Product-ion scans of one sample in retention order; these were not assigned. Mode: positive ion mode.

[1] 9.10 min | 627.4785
strong (>30%): 107.973 117.090 133.095 189.156 214.113 238.934 243.184 284.277 290.153 301.225 315.198 326.885 371.239 383.349 411.372 451.300 514.777 625.524

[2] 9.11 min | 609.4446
strong (>30%): 90.975 117.088 119.002 173.151 175.129 177.111 231.193 243.172 272.700 354.364 374.807 423.362 430.279 470.380 472.915 598.370 607.472 609.448

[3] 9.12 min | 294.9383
strong (>30%): 90.977 107.060 153.090 158.959 184.883 190.907 214.981 226.951
medium (5-30%): 82.074 91.049 116.970 226.984 255.149 260.945 270.982
weak (<5%): 216.850

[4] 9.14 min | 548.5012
strong (>30%): 135.117 188.973 193.009 208.889 248.231 263.841 264.125 281.283 295.228 305.130 312.231 423.081 502.837 531.498 537.006 544.314 545.401 546.381

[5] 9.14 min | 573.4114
strong (>30%): 164.918 317.172 573.405
medium (5-30%): 197.149 227.204 249.171 271.173 281.241 289.142 318.172 388.744 499.450 537.006 549.489 556.393 560.292 571.391 571.481

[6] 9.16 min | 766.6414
strong (>30%): 101.071 102.076 147.099 169.126 173.115 227.202 227.206 256.238 283.261 323.219 440.201 470.322 558.704 712.790 745.583 763.510 763.900 766.650

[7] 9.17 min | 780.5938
strong (>30%): 115.111 134.118 162.948 173.151 216.933 232.905 271.216 283.254 326.829 364.788 369.264 382.786 399.253 433.875 655.195 662.195 778.677 780.600

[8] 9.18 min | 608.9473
strong (>30%): 115.112 173.154 174.154 214.155 272.193 301.217 597.955 600.423 606.956 608.947
medium (5-30%): 116.080 116.127 185.138 231.193 250.211 284.808 289.238 311.210

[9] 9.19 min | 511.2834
strong (>30%): 142.939
medium (5-30%): 101.062 133.103 142.981 144.932 180.917 184.891 190.905 211.133 256.259 342.793 343.772 375.697 463.312 468.388 507.816 508.367 508.815

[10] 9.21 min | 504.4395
strong (>30%): 146.973 168.039 192.093 205.104 224.132 252.881 258.047 303.846 308.154 379.792 415.796 436.740 460.831 476.683 501.326 501.383 502.332 502.381

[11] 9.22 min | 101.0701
strong (>30%): 101.070
medium (5-30%): 78.499

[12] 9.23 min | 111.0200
strong (>30%): 110.068 110.085 111.067 111.094

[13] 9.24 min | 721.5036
strong (>30%): 125.027 151.150 176.162 184.888 207.217 255.230 283.261 284.807 285.274 327.079 352.809 385.325 441.297 443.337 508.701 677.246 685.425 718.968

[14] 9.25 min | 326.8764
strong (>30%): 90.977 115.960 158.965 159.010 190.905 207.097 233.899 240.884 256.883 261.907 262.895 266.930 280.996 281.896 289.179 302.825 307.186 325.177

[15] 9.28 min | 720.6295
strong (>30%): 124.089 175.145 227.196 255.230 260.914 264.270 284.270 640.424 695.722 700.523 716.530 720.629
medium (5-30%): 175.027 220.260 281.246 345.762 496.323 628.626

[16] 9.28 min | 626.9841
strong (>30%): 101.092 117.093 127.148 158.027 173.153 282.762 283.256 301.215 309.270 310.274 327.227 401.189 413.761 420.794 421.337 624.998 625.455 626.993

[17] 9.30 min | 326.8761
strong (>30%): 92.981 125.029 158.965 216.891 243.889 253.909 279.902
medium (5-30%): 90.980 96.919 107.963 158.983 193.927 200.873 235.899 281.909 284.908 304.925 325.284

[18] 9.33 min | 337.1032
strong (>30%): 116.972 125.132 151.099 154.804 252.884 263.883 337.107
medium (5-30%): 200.958 319.029 319.282 335.197

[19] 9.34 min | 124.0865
strong (>30%): 124.087
medium (5-30%): 102.939

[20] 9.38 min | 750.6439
strong (>30%): 283.263 750.651
medium (5-30%): 113.142 183.098 227.205 239.233 255.226 270.152 284.263 295.081 323.183 340.239 394.227 502.863 543.878 636.847 690.101 693.500

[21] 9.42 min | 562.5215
strong (>30%): 226.950 263.248 280.270 298.276 544.508 559.389 562.519
medium (5-30%): 91.053 97.101 118.095 158.963 184.886 241.193 256.880 310.309 318.845 516.693 518.629

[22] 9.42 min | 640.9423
strong (>30%): 115.114 173.155 272.204 637.976 638.466 640.941
medium (5-30%): 133.089 137.105 185.137 214.149 243.176 309.238 330.746 336.333 371.240 491.759 541.674 639.102

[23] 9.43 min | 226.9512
strong (>30%): 80.951 90.976 115.962 119.976 143.959 145.958 158.966 159.964 160.093 161.978 163.962 173.134 182.893 186.101 186.980 201.136 208.915
medium (5-30%): 161.093

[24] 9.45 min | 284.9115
strong (>30%): 80.945 90.976 98.965 167.869 210.885 211.882 216.921 218.914 233.901 238.923 243.009 247.874 258.876 260.879 268.300 283.120
medium (5-30%): 201.892 261.896

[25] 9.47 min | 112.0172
strong (>30%): 97.008 109.017 110.014

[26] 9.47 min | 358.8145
strong (>30%): 184.888 188.930 190.905 208.912 232.901 238.904 244.847 272.861
medium (5-30%): 218.922 252.872 317.944

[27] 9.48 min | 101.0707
strong (>30%): 101.071 101.340
medium (5-30%): 101.008

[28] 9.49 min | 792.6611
strong (>30%): 150.101 281.247 283.261 342.777 792.670
medium (5-30%): 108.081 151.146 190.913 208.926 309.278 369.786 390.258 423.207 637.434 685.404 705.577 787.194 790.666

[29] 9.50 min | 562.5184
strong (>30%): 90.977 95.082 158.964 200.952 221.918 226.944 231.232 255.222 262.254 264.276 352.804 388.046 394.819 425.316 492.861 514.692 559.423 560.447

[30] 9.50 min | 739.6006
strong (>30%): 87.046 283.262 285.281 299.073 322.226 349.769 422.656 503.952 591.504 736.263 737.628 739.606
medium (5-30%): 293.727 367.797 455.326 497.723 688.123 735.646

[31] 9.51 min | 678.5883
strong (>30%): 227.200 255.231 678.585
medium (5-30%): 137.135 199.169 214.174 216.923 228.204 257.230 269.254 283.253 286.279 327.763 344.860 465.886 660.476 676.650 676.729

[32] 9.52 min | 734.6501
strong (>30%): 158.960 172.151 235.789 283.263 283.290 301.291 345.347 430.927 638.775 734.648
medium (5-30%): 233.105 241.218 297.286 466.375 498.912 520.636 717.578 731.562

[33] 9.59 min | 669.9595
strong (>30%): 115.114 173.155 243.174 272.191 666.973 667.487 669.966
medium (5-30%): 117.089 175.132 185.131 197.235 273.696 301.210 330.240 659.990 667.566 667.989 668.423

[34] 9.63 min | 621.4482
strong (>30%): 621.451
medium (5-30%): 101.062 208.903 226.942 228.953 239.153 269.717 279.897 283.263 300.826 309.273 347.230 433.335 446.743 505.720 540.411 612.196 619.426

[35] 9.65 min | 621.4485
strong (>30%): 216.919 239.196 265.253 307.262 408.287 621.446
medium (5-30%): 117.092 158.960 168.044 215.179 261.132 272.191 284.815 301.225 333.191 342.759 411.355 420.782

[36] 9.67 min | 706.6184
strong (>30%): 255.230 281.244 283.262 284.265 706.625
medium (5-30%): 111.119 125.027 333.275 389.238 413.377 446.701 546.645 570.697 591.495 667.422 703.958 704.600 705.082

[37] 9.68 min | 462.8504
strong (>30%): 90.977 140.056 158.963 195.075 226.950 229.001 258.918 261.119 280.896 294.941 296.869 306.984 314.064 315.114 349.896 448.389
medium (5-30%): 350.803 395.033

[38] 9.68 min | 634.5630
strong (>30%): 227.199 255.232 634.556
medium (5-30%): 90.979 133.089 194.190 232.895 255.267 256.237 256.278 257.247 301.215 302.313 362.918 368.346 380.963 546.645 631.870

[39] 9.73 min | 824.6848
strong (>30%): 197.121 216.922 218.919 227.198 255.236 256.995 267.236 269.209 269.247 283.268 353.803 488.871 503.345 553.429 588.728 654.085 821.727 824.685

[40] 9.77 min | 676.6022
strong (>30%): 255.236 283.261
medium (5-30%): 115.981 149.131 211.093 233.174 269.865 284.271 297.061 310.275 341.266 342.277 343.864 345.233 377.228 403.230 516.376 676.610

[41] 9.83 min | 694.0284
strong (>30%): 81.029 115.110 173.155 174.163 175.130 206.897 231.196 270.214 276.046 284.809 295.105 301.226 311.294 438.808 443.761 511.410 659.771 694.025

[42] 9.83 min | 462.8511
strong (>30%): 90.978 99.119 113.130 132.988 158.960 194.936 226.953 294.939 296.863 346.790 384.791
medium (5-30%): 141.161 197.057 206.968 327.878 406.250 416.706 460.274

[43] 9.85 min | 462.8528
strong (>30%): 90.978 158.963 226.949 252.884 282.902
medium (5-30%): 99.117 104.007 200.955 228.956 232.001 234.019 277.107 281.183 294.941 296.873 392.134 421.349 461.285

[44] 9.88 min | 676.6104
strong (>30%): 95.049 143.107 193.991 255.235 269.246 279.096 283.258 295.255 302.819 333.873 337.099 394.803 412.770 413.239 468.825 533.698 673.475 676.612

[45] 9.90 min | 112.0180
strong (>30%): 97.009 98.002 100.008 107.013 109.015 112.016
medium (5-30%): 106.132 109.054

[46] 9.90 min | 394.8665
strong (>30%): 82.946 90.978 158.964 184.889 226.951 258.009 346.779 393.201
medium (5-30%): 194.179 249.145 252.170 282.217 300.822 303.888 311.114 324.775 334.179 379.308

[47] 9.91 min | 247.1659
strong (>30%): 124.085 184.893 247.163
medium (5-30%): 121.099 124.108 165.114 206.139

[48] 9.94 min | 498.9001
strong (>30%): 90.977 158.962 226.952 227.953 362.926
medium (5-30%): 159.992 216.920 224.016 242.924 252.874 294.937 320.864 371.163 388.843 388.962 406.762 430.899 497.166

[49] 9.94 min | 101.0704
strong (>30%): 101.070
medium (5-30%): 99.530

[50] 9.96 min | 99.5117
strong (>30%): 79.017 88.023 97.010 97.028
medium (5-30%): 79.996 87.003 88.003 89.001 91.011 97.959 98.009

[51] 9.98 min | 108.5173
strong (>30%): 87.000 90.947 95.010 96.006 97.027 98.013 106.015
medium (5-30%): 76.997 77.998 78.997 79.018 86.010 86.968 91.939 95.030 97.011 100.025 107.014

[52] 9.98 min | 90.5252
strong (>30%): 79.017 88.023
medium (5-30%): 81.033 87.961 89.000

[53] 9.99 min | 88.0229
strong (>30%): 79.014 88.026

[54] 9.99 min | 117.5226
strong (>30%): 77.901 91.104 95.039 98.986 99.950 100.022 114.957

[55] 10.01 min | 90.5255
strong (>30%): 79.017 87.003 88.022
medium (5-30%): 77.996 88.002

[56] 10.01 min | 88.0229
strong (>30%): 74.938 78.007 79.018 86.005 88.021
medium (5-30%): 79.094

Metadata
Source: Homo sapiens
Instrument: maXis
Clinical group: healthy
Treatment: personal products resumed
Method: C18 positive ESI, maXis Q-TOF
Material: skin swab, Foot
Time: week 8.5
Dataset: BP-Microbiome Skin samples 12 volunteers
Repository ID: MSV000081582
